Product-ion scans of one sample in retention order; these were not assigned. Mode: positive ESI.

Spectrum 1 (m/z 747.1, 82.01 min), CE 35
296.4	223
305.0	352
441.2	326
443.7	372
481.3	277
486.3	340
501.4	288
556.5	487
620.7	414
627.0	287
656.1	331
657.2	999
673.8	242
687.1	490
693.8	247
697.5	321
704.6	229
707.0	799
728.6	739
729.5	485
736.6	545
747.4	437

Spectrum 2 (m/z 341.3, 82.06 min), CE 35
247.2	26
307.2	93
325.2	999

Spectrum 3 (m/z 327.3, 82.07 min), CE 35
96.9	22
128.8	45
130.1	33
142.9	22
156.0	25
170.1	22
200.0	33
213.3	27
214.1	47
227.1	25
228.1	48
249.3	22
250.3	45
252.1	22
282.3	92
292.2	56
309.1	25
310.2	999
311.0	46

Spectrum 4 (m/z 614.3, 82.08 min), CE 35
240.4	206
305.2	234
322.5	303
381.5	254
407.4	210
432.0	263
463.4	331
524.0	290
533.3	307
551.0	475
555.2	288
567.9	511
568.7	291
571.8	486
572.5	457
573.3	317
577.9	286
579.1	367
585.4	362
595.6	755
596.5	999
597.6	418

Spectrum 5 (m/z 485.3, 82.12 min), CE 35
205.1	369
233.2	259
238.1	272
255.3	240
283.1	296
297.2	246
299.2	306
311.3	265
337.2	568
353.2	693
365.4	506
379.0	350
393.2	273
397.3	248
417.1	319
431.3	420
439.2	999
444.1	271
449.4	632
466.6	243
467.3	732
485.3	553

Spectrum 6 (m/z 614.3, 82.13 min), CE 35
291.1	370
295.1	305
307.4	304
323.1	289
326.4	262
429.7	378
528.8	499
548.7	394
554.3	358
555.3	851
567.8	624
570.5	460
572.3	999
573.1	363
577.5	271
578.5	286
581.4	494
583.2	496
584.0	298
595.3	931
596.4	884
610.9	462

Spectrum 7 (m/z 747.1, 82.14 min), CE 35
237.7	717
239.9	737
311.3	586
371.5	400
422.8	530
463.4	537
471.4	582
513.3	489
519.7	326
527.6	868
541.4	892
574.2	520
595.4	389
641.4	607
654.6	429
668.0	617
684.4	466
719.4	345
728.1	999
728.9	878
731.3	499
742.7	335

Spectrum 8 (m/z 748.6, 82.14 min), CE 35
227.5	202
263.4	160
365.4	216
410.4	223
476.7	345
480.5	172
586.4	342
591.2	193
656.2	142
658.0	270
660.3	138
676.0	282
690.1	999
692.4	312
698.5	388
704.9	179
715.7	778
716.6	245
729.7	639
730.5	644
731.3	572
742.1	315

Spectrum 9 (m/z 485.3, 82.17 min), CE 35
181.2	546
183.0	519
238.9	440
251.0	300
261.0	233
317.3	272
325.4	321
346.0	244
347.4	400
351.3	244
353.4	354
379.3	360
389.7	335
395.0	466
397.3	554
425.2	677
435.6	432
439.3	554
440.5	381
449.2	216
467.3	999
468.6	213

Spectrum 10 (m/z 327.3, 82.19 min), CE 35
110.9	32
129.0	22
130.0	34
131.0	20
144.2	22
154.9	36
169.1	25
183.1	23
184.0	22
200.0	22
214.1	69
227.0	21
228.1	62
249.9	78
268.2	29
272.3	21
282.2	109
292.1	44
310.2	999
311.1	85

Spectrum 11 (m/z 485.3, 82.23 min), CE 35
237.0	65
239.3	87
261.1	60
279.1	215
283.2	155
293.6	203
297.2	210
313.1	84
322.0	70
338.0	56
341.3	157
353.2	123
359.2	78
382.4	91
397.4	91
406.7	91
409.7	117
425.2	117
439.2	153
449.7	138
467.2	999
485.2	70

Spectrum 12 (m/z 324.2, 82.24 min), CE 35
212.0	33
268.2	999

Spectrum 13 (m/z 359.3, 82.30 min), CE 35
109.0	24
133.1	36
135.1	20
151.0	30
179.0	23
247.2	63
249.0	31
251.2	122
255.2	23
265.3	102
291.1	24
296.2	35
313.2	25
314.2	23
317.7	31
323.0	61
341.2	999
342.2	32

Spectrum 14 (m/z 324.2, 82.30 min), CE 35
212.1	28
268.1	999

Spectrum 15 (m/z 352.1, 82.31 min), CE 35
180.0	24
183.9	999
195.0	318
306.1	26
333.2	23
334.3	28
337.1	46

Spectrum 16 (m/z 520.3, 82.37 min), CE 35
184.0	999
271.1	39
272.2	90
501.4	41
502.5	710

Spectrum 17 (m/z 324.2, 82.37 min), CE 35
212.1	31
268.1	999

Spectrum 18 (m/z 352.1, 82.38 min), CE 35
166.9	21
180.0	31
183.9	999
195.1	289
306.0	22
333.2	21
334.3	26
337.1	36

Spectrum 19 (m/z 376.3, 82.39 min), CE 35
164.9	167
197.2	75
200.1	92
202.0	127
226.3	185
241.0	183
255.2	142
277.2	89
294.0	130
309.2	93
312.2	81
325.4	97
326.9	219
330.9	83
335.4	100
341.3	623
344.9	84
348.3	183
357.1	73
358.2	999
359.1	609
364.2	179

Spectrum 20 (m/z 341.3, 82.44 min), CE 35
247.2	25
307.2	82
325.2	999

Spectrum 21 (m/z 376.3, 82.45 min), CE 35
108.8	110
112.9	80
119.0	86
153.9	73
183.0	112
217.2	367
226.1	99
232.0	167
239.2	88
265.5	115
308.7	75
319.3	105
325.1	122
331.7	236
334.4	174
340.5	139
341.3	961
348.2	246
357.2	77
358.2	999
359.1	728
367.0	137

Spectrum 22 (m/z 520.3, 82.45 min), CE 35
184.1	999
271.1	50
272.2	76
434.6	20
484.1	22
502.4	599

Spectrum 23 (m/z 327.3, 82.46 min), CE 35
129.0	49
142.9	31
143.9	24
214.2	40
228.1	44
249.4	38
250.3	89
281.7	28
282.4	110
292.3	63
293.3	29
309.6	75
310.3	999
311.1	29

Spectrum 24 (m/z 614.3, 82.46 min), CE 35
233.2	147
325.0	69
360.7	116
366.2	77
382.2	94
391.2	133
396.4	67
415.1	237
442.1	127
471.6	183
497.1	140
523.0	102
554.2	85
556.1	73
567.7	279
570.4	238
572.3	999
578.1	174
586.4	72
595.4	126
596.4	544
597.2	176

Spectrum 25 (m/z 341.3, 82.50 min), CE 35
247.3	32
307.3	72
325.2	999

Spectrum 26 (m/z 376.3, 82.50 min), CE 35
155.2	111
185.1	111
222.2	69
226.1	59
227.9	72
237.1	61
254.9	74
299.0	73
303.9	57
313.2	91
317.9	134
326.6	58
327.3	98
331.2	70
333.7	61
340.1	84
341.2	999
345.1	83
358.2	285
359.0	859
361.9	168
367.3	244

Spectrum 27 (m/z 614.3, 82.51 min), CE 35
255.2	154
282.9	513
295.9	169
307.2	160
323.3	255
339.5	295
365.0	155
371.4	142
381.5	167
410.2	251
477.8	158
483.2	152
555.1	339
556.3	504
568.5	276
572.3	599
573.2	497
596.0	999
596.7	409
597.4	342
600.6	152
605.7	261

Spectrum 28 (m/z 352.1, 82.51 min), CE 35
183.9	999
195.1	297
306.0	46
333.1	36
334.3	66
335.4	29
337.2	44

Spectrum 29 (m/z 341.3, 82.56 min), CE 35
247.2	27
307.2	81
325.3	999

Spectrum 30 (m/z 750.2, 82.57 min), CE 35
232.1	213
325.2	141
439.3	168
467.4	135
484.2	223
489.3	167
491.2	285
496.1	177
541.9	254
571.3	376
575.7	172
635.7	279
641.4	294
651.8	250
657.6	275
661.2	211
670.4	180
685.7	285
703.8	163
717.7	505
731.5	999
732.4	283

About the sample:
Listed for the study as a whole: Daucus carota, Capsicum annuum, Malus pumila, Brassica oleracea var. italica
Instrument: LTQ-FT (Thermo Fisher Scientific)
Run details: tissue: fruit; organism: Fragaria x ananassa; isolate: KDRI2022_SE62_KP015
Project: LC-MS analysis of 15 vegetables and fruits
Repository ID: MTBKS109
